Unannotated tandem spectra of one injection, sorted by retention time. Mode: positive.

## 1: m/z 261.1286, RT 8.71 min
{"mzs": [261.1296, 143.9936, 214.1068, 197.1378, 150.9711, 221.0409, 259.1245, 159.1114, 167.9396, 223.0873, 148.0654, 158.9583, 236.8825, 189.0158, 215.1273, 124.9953, 160.0744, 166.9841, 91.0521, 203.0244, 254.1633, 225.9802], "intensities": [1000, 138, 100, 90, 81, 80, 75, 67, 67, 66, 64, 64, 64, 61, 61, 60, 58, 58, 55, 55, 55, 54]}

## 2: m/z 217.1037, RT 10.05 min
{"mzs": [217.1047, 161.0076, 139.0830, 131.0005, 52.9167, 139.1112, 132.1030, 161.9029], "intensities": [1000, 96, 87, 85, 83, 66, 65, 59]}

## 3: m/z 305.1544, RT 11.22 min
{"mzs": [305.1569, 237.8750, 157.0395, 122.0798, 126.9724, 204.8292, 135.0657, 260.1765, 286.1932, 132.9071, 176.8342, 204.9745, 257.1037, 262.8594, 263.9060, 108.8782, 224.8209, 227.8857, 236.9960, 198.8995, 147.9782, 195.1226, 266.1202, 287.9197, 223.7508, 245.8899, 303.1285], "intensities": [1000, 123, 101, 95, 95, 83, 82, 79, 77, 73, 73, 73, 70, 70, 68, 67, 67, 65, 65, 64, 61, 61, 58, 56, 55, 53, 47]}

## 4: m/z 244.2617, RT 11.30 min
{"mzs": [244.2610, 242.2838, 186.9962, 204.9657, 201.1540, 179.9709, 226.2476, 186.9500, 239.8754, 176.9690, 195.9100, 210.1441, 220.0712, 185.9879, 161.9760, 228.9246, 181.2173], "intensities": [1000, 116, 54, 54, 52, 48, 48, 43, 43, 42, 39, 39, 39, 38, 37, 37, 36]}

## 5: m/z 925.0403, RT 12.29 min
{"mzs": [922.0096, 923.0211, 304.7724, 790.9991, 839.6578, 921.8325, 341.9241, 677.9689, 778.1713, 854.7370, 921.6550, 925.0380, 453.9398, 226.9662, 678.9568, 539.8400, 794.0079, 922.6381, 922.7936, 702.2674, 789.9799, 854.1204, 565.9733], "intensities": [1000, 364, 69, 62, 62, 61, 58, 55, 55, 54, 53, 53, 51, 50, 49, 47, 47, 47, 47, 46, 46, 46, 32]}

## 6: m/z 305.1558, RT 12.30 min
{"mzs": [305.1585, 109.1194, 245.8841, 290.8794, 160.9043, 214.1102, 293.1378, 176.8583, 280.8726, 172.1208, 146.9706, 263.9015, 264.8657, 201.9373, 142.9711, 262.8548, 200.8611, 213.2723, 226.8900], "intensities": [1000, 73, 69, 69, 68, 64, 61, 60, 59, 57, 53, 51, 51, 48, 47, 47, 45, 45, 41]}

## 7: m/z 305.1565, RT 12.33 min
{"mzs": [305.1582, 286.8909, 256.0423, 266.2082, 249.0367, 237.0269, 168.8645, 139.1136, 174.9023, 285.8906, 218.9305, 219.8650, 236.8706, 243.1576, 258.9006, 303.1237, 252.2286, 81.9210, 194.0816, 262.8513, 290.3092, 261.0732, 263.9108, 281.9099, 283.9119, 303.1861, 132.0710, 217.0205], "intensities": [1000, 63, 60, 56, 54, 52, 51, 50, 50, 49, 48, 46, 45, 42, 42, 42, 41, 40, 40, 40, 40, 39, 39, 39, 39, 39, 38, 36]}

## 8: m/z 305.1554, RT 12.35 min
{"mzs": [305.1557, 245.0811, 280.8732, 206.0733, 279.2829, 147.1202, 302.2685, 197.2220, 283.8817, 174.9050, 182.9203, 291.3275, 300.1959, 286.9213, 82.9547, 188.0214, 302.0817, 227.8814, 190.8704, 265.0308, 234.8746, 270.8820, 274.9427, 244.9953, 263.8624], "intensities": [1000, 214, 96, 83, 72, 68, 67, 64, 62, 60, 60, 60, 59, 58, 56, 56, 56, 50, 48, 48, 47, 47, 47, 46, 46]}

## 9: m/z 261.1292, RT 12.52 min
{"mzs": [261.1312, 259.1115, 177.8837, 219.0862, 249.2468, 208.8766, 68.9822, 158.9858, 127.0037, 229.9406, 169.9288, 132.0868, 184.0226, 214.0339, 241.9545], "intensities": [1000, 83, 63, 59, 56, 48, 47, 47, 39, 39, 37, 36, 36, 36, 36]}

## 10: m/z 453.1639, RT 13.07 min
{"mzs": [239.1641, 453.1649, 240.1649, 179.1525, 86.9461, 196.9705, 192.9051, 343.9841, 173.0883, 390.7680, 185.0882, 410.8004, 446.7086, 383.3518, 376.2769], "intensities": [1000, 244, 180, 112, 107, 89, 85, 85, 79, 78, 76, 74, 74, 72, 68]}

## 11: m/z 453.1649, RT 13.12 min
{"mzs": [453.1685, 239.1617, 127.8937, 345.8249, 406.3751, 229.0185, 355.3987, 406.2066, 427.0495, 435.3317, 175.0761, 98.8845, 130.1181, 197.2443, 375.7675, 412.0439, 451.4197, 206.0762, 352.3249, 256.1507, 294.0209, 113.0566, 401.1401], "intensities": [1000, 110, 84, 84, 84, 79, 78, 73, 73, 72, 64, 63, 63, 60, 60, 60, 60, 58, 58, 55, 55, 53, 53]}

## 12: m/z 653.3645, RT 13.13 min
{"mzs": [437.1926, 438.1967, 439.2005, 549.7715, 250.1499, 303.1204, 377.1151, 399.7819, 651.4632, 253.2633, 417.0200, 262.7514, 437.3647, 340.0127, 226.7891, 254.1383, 427.3539, 506.2691, 332.1172, 421.2291, 441.1899, 207.8084, 320.6689, 395.6896, 436.9618], "intensities": [1000, 278, 102, 36, 35, 34, 34, 34, 33, 33, 31, 30, 30, 29, 28, 28, 28, 28, 27, 27, 27, 27, 27, 27, 24]}

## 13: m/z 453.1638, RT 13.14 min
{"mzs": [453.1701, 239.1623, 443.4592, 386.1163, 367.2021, 119.8517, 251.2848, 409.9140, 414.0426, 413.0024, 155.8525, 338.1294, 354.0796, 341.2474, 353.3048, 417.6873, 281.9706, 333.7918, 266.8878, 425.8066], "intensities": [1000, 94, 64, 62, 59, 56, 56, 53, 53, 49, 48, 46, 46, 45, 45, 43, 42, 42, 41, 36]}

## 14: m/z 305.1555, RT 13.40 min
{"mzs": [305.1566, 239.1608, 229.8535, 149.0601, 144.0893, 254.2302, 175.2025, 280.8549, 152.1474, 247.1682, 210.8838, 165.9033, 263.9108, 257.2379, 303.1530, 68.0466, 287.0021], "intensities": [1000, 64, 56, 54, 48, 45, 44, 43, 42, 39, 38, 37, 37, 36, 36, 35, 34]}

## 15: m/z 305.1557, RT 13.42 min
{"mzs": [305.1563, 281.9096, 239.1568, 155.0257, 231.7582, 109.9858, 225.9084, 255.9911, 247.9007, 263.9073, 264.0043, 182.9389, 303.1475, 303.1927, 232.7986, 262.8575, 115.0395, 190.8619, 248.0324, 281.0147, 285.1503, 153.8583, 302.9271], "intensities": [1000, 78, 73, 71, 70, 65, 65, 63, 61, 59, 59, 58, 57, 55, 50, 50, 49, 47, 47, 47, 47, 46, 38]}

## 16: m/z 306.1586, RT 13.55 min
{"mzs": [306.1606, 285.1570, 210.8719, 273.9398, 200.9199, 190.8591, 289.0960, 240.8228, 227.8840, 262.8606, 269.7461, 281.9028, 171.8673, 180.9709, 288.2000, 200.8663, 280.8612], "intensities": [1000, 437, 361, 347, 340, 326, 326, 319, 312, 312, 312, 292, 285, 278, 278, 264, 250]}

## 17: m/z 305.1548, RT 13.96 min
{"mzs": [305.1574, 303.1367, 280.8706, 120.8582, 238.9245, 164.9179, 262.8580, 45.0260, 253.1241, 281.9102, 301.0242, 219.8918, 263.1227, 201.1546, 220.9052, 237.8305, 241.0736, 265.8740, 140.0943, 170.9556, 263.8981, 149.9802, 89.0108, 195.8353, 261.1152], "intensities": [1000, 162, 92, 87, 71, 64, 63, 62, 62, 58, 56, 55, 53, 52, 52, 51, 51, 51, 50, 47, 47, 46, 45, 43, 43]}

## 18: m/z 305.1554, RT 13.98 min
{"mzs": [305.1556, 303.1406, 241.1567, 302.9272, 263.9042, 246.9148, 245.0356, 262.8641, 206.9455, 102.9692, 303.2483, 221.1121, 88.1080, 287.0998, 227.8812, 272.7292, 282.8730, 257.8479, 273.2751, 211.0051, 242.8906, 213.8974, 204.8606, 260.3146, 263.2256, 268.9167, 170.8618, 239.2011], "intensities": [1000, 278, 90, 79, 73, 68, 59, 57, 50, 49, 47, 46, 44, 43, 42, 41, 41, 40, 39, 37, 37, 36, 35, 35, 35, 35, 34, 34]}

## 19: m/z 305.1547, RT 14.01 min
{"mzs": [305.1565, 303.1367, 262.8570, 171.0931, 268.1433, 282.9094, 249.1461, 302.9163, 231.9247, 254.1281, 189.1552, 242.8685, 244.1108, 109.0318, 209.7749, 243.8683, 119.8556, 235.9398, 281.9131, 208.8794, 201.9395, 179.8828, 241.1532, 190.8672, 196.2110, 176.8578, 205.0683, 247.2366], "intensities": [1000, 249, 63, 61, 57, 50, 49, 49, 47, 46, 44, 44, 44, 43, 42, 42, 41, 40, 40, 39, 38, 37, 37, 36, 36, 35, 35, 34]}

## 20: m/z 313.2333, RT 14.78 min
{"mzs": [313.2345, 246.7707, 45.9090, 226.8816, 276.1646, 171.0099, 172.1074, 311.2088, 158.8980, 177.1598, 271.1535, 261.8323, 296.1263], "intensities": [1000, 75, 65, 65, 65, 64, 62, 61, 58, 58, 58, 55, 54]}

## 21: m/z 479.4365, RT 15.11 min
{"mzs": [479.4404, 461.4296, 462.4279, 321.3295, 421.3556, 422.3657, 265.7927, 157.1095, 193.8433, 365.2209, 322.3345, 317.1252, 434.1281, 418.2449, 425.3729, 279.0101, 109.0694, 163.1259, 476.3859, 195.1590, 460.4246, 336.2612, 407.2500, 206.9828, 368.8739, 423.3802, 462.2992, 465.4263], "intensities": [1000, 581, 242, 224, 181, 123, 105, 101, 101, 101, 99, 94, 94, 92, 92, 90, 88, 88, 88, 86, 86, 84, 84, 82, 82, 82, 82, 82]}

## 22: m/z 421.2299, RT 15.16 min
{"mzs": [421.2307, 366.2715, 149.0261, 377.9774, 418.2090, 366.9384, 313.1715, 377.2386, 146.9831, 304.9039, 217.0996, 342.2033, 167.0306, 232.1707, 78.9650, 228.1939, 399.9608, 325.8610, 327.8761, 395.2263, 189.0024, 349.2977, 288.9272, 419.1895, 221.0565, 400.2335, 321.1435], "intensities": [1000, 119, 103, 94, 89, 83, 77, 77, 72, 72, 70, 69, 67, 67, 66, 66, 66, 61, 61, 59, 56, 56, 55, 44, 39, 39, 38]}

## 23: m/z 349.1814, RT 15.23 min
{"mzs": [349.1845, 272.0127, 219.1421, 336.2715, 75.9886, 264.7451, 324.0557, 264.9330, 89.9293, 153.0076, 229.0330, 347.1941, 240.9647], "intensities": [1000, 90, 84, 82, 80, 80, 80, 78, 76, 72, 70, 70, 68]}

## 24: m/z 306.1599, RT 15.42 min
{"mzs": [306.1608, 149.0213, 240.8938, 245.1696, 216.8768, 262.2514, 150.0337, 193.8820, 210.8692, 239.9282, 250.7734, 235.9127, 199.9986, 230.7868, 304.2092, 290.0989, 49.9861, 239.9929, 146.9946], "intensities": [1000, 813, 177, 170, 163, 153, 150, 150, 150, 143, 143, 140, 137, 137, 137, 130, 127, 123, 120]}

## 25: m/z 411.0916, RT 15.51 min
{"mzs": [411.0941, 409.2368, 339.0115, 408.7875, 408.1866, 200.1593, 300.2752, 244.2700, 319.7393, 365.2439, 393.4480, 330.1723, 330.8670, 371.1572, 391.2127, 259.2018, 316.8808, 323.8093, 154.9615, 212.1227, 262.9773, 304.2927, 329.0738, 365.8033, 408.2791], "intensities": [1000, 104, 81, 77, 75, 74, 71, 68, 68, 68, 64, 62, 58, 58, 58, 56, 56, 56, 55, 55, 55, 55, 55, 52, 52]}

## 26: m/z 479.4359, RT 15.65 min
{"mzs": [479.4359, 461.4286, 421.3555, 462.4278, 322.3252, 103.0599, 115.0608, 477.4234, 329.7233, 340.9999, 390.6727, 436.3155, 476.8083, 59.0742, 321.3206, 419.4164, 422.3674, 463.4271, 416.0929, 454.3540, 97.0464, 226.1413, 289.9189, 423.3716, 308.7487, 366.9225, 206.8708, 227.1574], "intensities": [1000, 359, 194, 154, 102, 89, 89, 89, 73, 70, 70, 70, 70, 69, 69, 69, 68, 66, 65, 65, 63, 63, 63, 63, 60, 60, 59, 57]}

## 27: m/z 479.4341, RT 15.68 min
{"mzs": [479.4365, 461.4274, 421.3613, 462.4290, 225.1389, 463.4246, 422.3646, 125.1081, 423.3428, 456.9500, 134.0706, 202.9931, 423.3818, 157.0494, 111.0696, 217.7979, 460.3556, 168.0609, 188.1985, 457.3031, 317.2878, 322.3381, 437.7469, 347.2878, 429.1613, 460.4197, 330.3742, 374.3560], "intensities": [1000, 612, 358, 273, 197, 189, 161, 134, 123, 90, 85, 82, 82, 79, 77, 77, 74, 71, 71, 69, 68, 66, 66, 65, 65, 65, 63, 63]}

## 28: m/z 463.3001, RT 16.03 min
{"mzs": [463.3000, 377.2017, 156.0759, 185.0232, 338.2057, 82.9946, 460.1728, 355.4249, 378.2058, 380.1203, 230.9169, 447.4067, 273.1470, 388.1952, 218.0773, 316.3601, 337.1545, 171.0623], "intensities": [1000, 78, 75, 68, 67, 65, 62, 61, 61, 61, 60, 55, 54, 54, 53, 53, 53, 50]}

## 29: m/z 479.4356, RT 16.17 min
{"mzs": [479.4357, 461.4286, 421.3630, 423.3730, 462.4276, 125.1120, 292.9637, 227.8520, 227.1553, 432.8269, 321.3211, 324.2821, 308.8934, 257.1103, 331.2290, 425.3770, 153.0497, 204.9491, 329.1768, 409.1842, 283.1574, 451.1658, 462.2928, 463.8689, 216.8622, 271.7769, 288.9273, 266.9361], "intensities": [1000, 737, 144, 122, 119, 113, 77, 74, 67, 66, 62, 62, 61, 57, 57, 57, 56, 56, 55, 53, 52, 52, 52, 52, 51, 51, 51, 50]}

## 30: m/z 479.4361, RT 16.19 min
{"mzs": [479.4382, 461.4256, 462.4293, 463.4245, 125.1062, 321.3290, 454.0065, 464.1685, 448.4132, 195.0781, 421.3513, 375.2925, 225.1400, 461.5181, 301.0927, 477.4043, 477.2216, 200.9425, 144.0772, 227.0466, 319.2834, 173.0802, 269.2365, 464.0056, 282.9331, 385.1107, 441.3147, 417.0763], "intensities": [1000, 192, 158, 94, 93, 90, 69, 64, 55, 54, 54, 53, 52, 51, 50, 50, 49, 48, 47, 47, 47, 46, 46, 46, 43, 43, 43, 42]}

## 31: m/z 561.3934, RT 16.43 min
{"mzs": [561.3958, 388.2427, 480.0706, 547.5809, 497.3616, 226.9032, 559.3333, 226.0945, 500.0373, 517.7898, 513.2076, 559.3779, 457.2917, 497.2995, 361.2386, 488.8319, 489.9987, 502.5283, 481.2487, 253.1005], "intensities": [1000, 80, 69, 66, 63, 62, 55, 53, 53, 53, 49, 48, 46, 46, 44, 44, 43, 42, 41, 35]}

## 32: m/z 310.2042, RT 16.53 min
{"mzs": [310.2076, 163.0904, 284.2978, 251.9507, 252.2288, 285.2854, 260.8773, 79.0677, 273.7725, 221.1627, 253.1400, 243.8597, 307.1779, 243.9499], "intensities": [1000, 231, 196, 192, 180, 180, 169, 165, 161, 153, 149, 145, 141, 125]}

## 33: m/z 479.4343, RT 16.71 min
{"mzs": [479.4374, 461.4248, 421.3551, 321.3332, 424.3684, 477.3149, 125.1045, 369.3292, 422.3656, 225.0959, 235.1372, 293.8947, 460.2713, 226.9511, 400.4470, 77.0299, 402.4528, 459.4220, 209.1822, 213.9326, 477.4254, 311.8453, 425.3692, 465.1176, 371.1790, 405.3728, 422.9139, 226.1493], "intensities": [1000, 129, 118, 89, 76, 75, 73, 65, 62, 59, 56, 53, 53, 52, 52, 51, 51, 50, 49, 49, 49, 48, 48, 47, 45, 45, 45, 44]}

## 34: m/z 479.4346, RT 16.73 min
{"mzs": [479.4389, 462.4372, 461.4277, 424.3719, 477.3039, 263.1321, 189.9915, 445.6868, 477.4333, 294.7003, 405.3444, 181.0810, 423.3723, 424.4047, 169.0896, 229.1570, 321.3712, 225.1411, 270.8361, 345.8914, 477.2549, 217.1055, 464.3406, 422.3734, 435.3025, 463.4434, 101.0595, 156.9648], "intensities": [1000, 257, 245, 160, 150, 123, 119, 115, 111, 95, 95, 89, 88, 88, 86, 86, 86, 84, 84, 82, 82, 80, 78, 76, 76, 72, 70, 70]}

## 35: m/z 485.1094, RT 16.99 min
{"mzs": [485.1101, 173.0803, 95.0880, 482.2685, 263.2096, 481.3012, 340.3429, 482.3140, 143.9938, 462.4340, 314.2431, 358.3604, 226.9479, 264.8234, 413.3132, 483.4555, 474.3568, 165.1376, 371.1556, 181.0837, 320.8540, 482.7468, 386.2916, 435.2692, 482.7879, 244.8737, 385.8966, 430.7590], "intensities": [1000, 81, 67, 62, 59, 58, 57, 56, 55, 55, 53, 53, 52, 52, 52, 51, 50, 49, 49, 48, 48, 48, 46, 46, 46, 44, 44, 44]}

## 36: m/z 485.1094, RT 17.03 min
{"mzs": [485.1131, 482.2960, 357.3533, 482.4363, 483.3026, 483.4374, 482.7845, 226.9538, 464.4215, 483.3479], "intensities": [1000, 9, 7, 7, 7, 7, 5, 5, 5, 5]}

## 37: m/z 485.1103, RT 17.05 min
{"mzs": [485.1118, 482.2808, 483.2919, 481.4308, 265.1438, 483.1267, 386.9839, 436.3615, 135.0310, 155.1447, 424.3796, 281.8996, 386.1973, 377.2691, 283.2780, 164.1491, 264.9105, 297.0484, 482.7993, 387.8614, 401.1953, 464.4472, 401.2630, 439.2766, 429.2191, 445.9930], "intensities": [1000, 62, 60, 48, 46, 46, 42, 42, 41, 41, 41, 39, 38, 37, 36, 36, 35, 33, 33, 32, 32, 32, 31, 31, 30, 30]}

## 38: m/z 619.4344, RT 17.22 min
{"mzs": [619.4367, 236.9287, 404.2110, 234.7372, 334.1803, 466.3325, 613.3085, 189.0461, 603.5538], "intensities": [1000, 49, 49, 42, 42, 41, 39, 37, 37]}

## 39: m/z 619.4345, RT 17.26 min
{"mzs": [619.4395, 226.9574, 273.1909, 600.3898, 492.9587, 594.1347, 569.5746, 617.7134, 162.9378, 362.9462, 433.2701, 617.4188, 395.8360, 617.0903, 177.1044, 378.6898, 616.6108, 430.9078, 584.3514, 521.3322, 585.3381, 265.9478, 298.9041, 616.5170, 430.2512, 616.4181, 584.3851, 612.1856], "intensities": [1000, 72, 44, 43, 42, 41, 40, 40, 39, 35, 35, 35, 35, 35, 34, 33, 33, 32, 32, 32, 32, 31, 31, 31, 30, 30, 29, 29]}

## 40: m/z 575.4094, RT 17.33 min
{"mzs": [575.4120, 226.9521, 326.0979, 69.8811, 329.2070, 362.9371, 540.8612, 512.5214, 165.0148, 190.1175, 311.8272, 469.3027, 559.6475, 306.9053, 515.4047, 540.2966, 315.1432, 413.3008, 560.2927, 573.4111, 362.3584, 571.7421, 573.9047, 333.0024, 445.2496, 494.2627, 518.6676, 573.7760], "intensities": [1000, 58, 39, 37, 32, 32, 31, 31, 30, 29, 29, 28, 27, 27, 27, 27, 26, 26, 26, 26, 25, 25, 25, 25, 25, 25, 25, 25]}

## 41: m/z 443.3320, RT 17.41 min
{"mzs": [443.3314, 441.3585, 170.9945, 441.2572, 441.3030, 401.1877, 75.9731, 440.1660, 226.9689, 133.0334, 121.8711, 311.1179, 380.2133, 383.9325, 396.7987, 398.9147, 217.2580, 406.7240], "intensities": [1000, 82, 79, 74, 72, 67, 64, 60, 59, 57, 55, 53, 52, 52, 52, 52, 49, 48]}

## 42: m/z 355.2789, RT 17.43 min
{"mzs": [355.2812, 284.2877, 353.3043, 295.7023, 112.1084, 222.1404, 244.8427, 284.9558, 353.2590, 264.0467, 238.1467, 315.1577, 324.0529], "intensities": [1000, 110, 92, 72, 67, 67, 67, 65, 65, 64, 62, 62, 62]}

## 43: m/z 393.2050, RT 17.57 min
{"mzs": [393.2100, 391.2640, 391.1803, 311.3180, 354.1800, 209.1646, 391.3276, 245.2320, 303.1409, 149.0188, 298.7628, 195.0115, 268.2089, 370.0941, 115.0012, 158.9634, 326.8137], "intensities": [1000, 99, 74, 73, 71, 66, 66, 63, 63, 60, 60, 58, 58, 58, 55, 55, 48]}

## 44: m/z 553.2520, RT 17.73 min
{"mzs": [553.2555, 419.1760, 419.2592, 177.1150, 396.3786, 551.3311, 516.0469, 395.2699, 351.1601, 471.4095, 127.1408, 550.6288, 298.3469, 333.2315, 374.3566, 484.1078, 536.5240, 479.3245, 64.9982, 496.4026, 515.4909, 456.3160, 362.9274, 551.6287], "intensities": [1000, 108, 108, 97, 95, 95, 93, 91, 88, 82, 80, 78, 76, 76, 76, 75, 73, 67, 65, 65, 65, 62, 60, 54]}

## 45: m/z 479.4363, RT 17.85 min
{"mzs": [479.4350, 461.4308, 462.4350, 477.4242, 321.3199, 422.1483, 477.3860, 253.9541, 233.1694, 288.3287, 412.1688, 161.0834, 379.2165, 413.2848, 422.3511, 437.1064, 445.2892, 304.9282, 445.7791, 405.2361, 415.0710, 117.0550, 477.3165, 177.1229, 315.1504, 307.2717, 329.2397, 427.2878], "intensities": [1000, 265, 224, 109, 107, 102, 99, 97, 94, 90, 90, 87, 87, 87, 87, 87, 87, 85, 85, 83, 83, 80, 80, 78, 78, 76, 75, 75]}

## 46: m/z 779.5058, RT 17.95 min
{"mzs": [779.5146, 599.5016, 348.1488, 385.1888, 608.8947, 776.9037, 265.9611, 777.2437, 226.9529, 244.1669, 328.0739, 308.8993, 632.4613, 605.9172, 304.9139, 377.0333, 421.8821, 702.8298, 158.9583, 495.5287, 543.9341, 777.0313, 234.9566, 427.2462, 191.0571, 721.4989, 207.9917, 465.2539], "intensities": [1000, 116, 101, 101, 101, 94, 92, 92, 90, 83, 83, 81, 81, 79, 75, 75, 73, 73, 72, 72, 72, 72, 70, 70, 68, 68, 66, 64]}

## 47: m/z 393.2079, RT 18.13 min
{"mzs": [393.2092, 261.1340, 391.2658, 198.9613, 84.0987, 360.1642, 179.1070, 262.7118, 149.0333, 388.0536, 226.9507, 103.0136, 311.2476, 362.2636, 319.9346, 69.0682, 136.0506, 194.0981, 255.0526, 168.8979, 158.9643, 244.8019, 247.1399, 247.1649], "intensities": [1000, 140, 90, 78, 76, 73, 71, 70, 68, 68, 67, 64, 64, 61, 59, 57, 57, 57, 57, 56, 54, 54, 54, 50]}

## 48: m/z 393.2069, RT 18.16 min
{"mzs": [393.2095, 349.2198, 147.1250, 226.9523, 382.3121, 391.2915, 263.1516, 135.0035, 274.9790, 318.8004, 329.2471, 367.8808, 390.2449, 158.9661, 391.2364, 173.0778, 182.8181, 327.0946], "intensities": [1000, 103, 93, 85, 82, 78, 73, 72, 69, 69, 66, 64, 64, 61, 58, 55, 54, 54]}

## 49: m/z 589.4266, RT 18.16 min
{"mzs": [589.4266, 173.0779, 177.1098, 587.3712, 260.8997, 226.9510, 216.9238, 457.6914, 277.1152, 543.4106, 406.2026, 383.1999, 461.8865, 388.8506, 489.3332, 524.1446, 550.4017, 587.5540, 243.9311, 302.9160, 389.1762, 275.9105, 377.0147, 394.8824, 568.4638, 194.9950, 516.9200, 423.1593], "intensities": [1000, 184, 125, 121, 117, 115, 111, 104, 102, 98, 90, 88, 86, 83, 83, 83, 83, 83, 81, 79, 79, 77, 77, 77, 77, 75, 75, 73]}

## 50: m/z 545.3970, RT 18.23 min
{"mzs": [545.4000, 523.2926, 302.9007, 310.8652, 399.2171, 542.3531, 356.3898, 185.1152, 163.0801, 194.2037, 238.9058, 477.2047, 541.8387, 412.9208, 171.1403, 413.2121, 158.9635, 446.3257, 481.1127, 502.3714, 543.4197, 304.9109, 173.0777], "intensities": [1000, 94, 70, 68, 68, 65, 64, 62, 61, 59, 59, 59, 59, 58, 56, 56, 53, 53, 53, 53, 53, 52, 45]}

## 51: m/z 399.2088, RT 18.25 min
{"mzs": [399.2086, 164.8870, 389.8711, 227.9497, 299.1861, 318.7042, 358.1652, 245.1166, 379.3146, 307.8685, 284.8078, 396.3903, 308.2108, 156.1344, 265.2055, 296.0410, 309.0115, 95.0841, 147.0018, 269.7071, 286.9851, 342.2879, 374.0560, 197.9772, 212.0095, 259.1150, 283.2715, 329.2396], "intensities": [1000, 67, 61, 59, 59, 59, 59, 56, 56, 55, 54, 54, 52, 51, 50, 50, 50, 49, 49, 49, 49, 49, 49, 46, 46, 46, 46, 46]}

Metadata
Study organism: Microbial and fungal isolates from lichen
MS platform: maXis
Material: agar culture extract
Data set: Lichen isolates
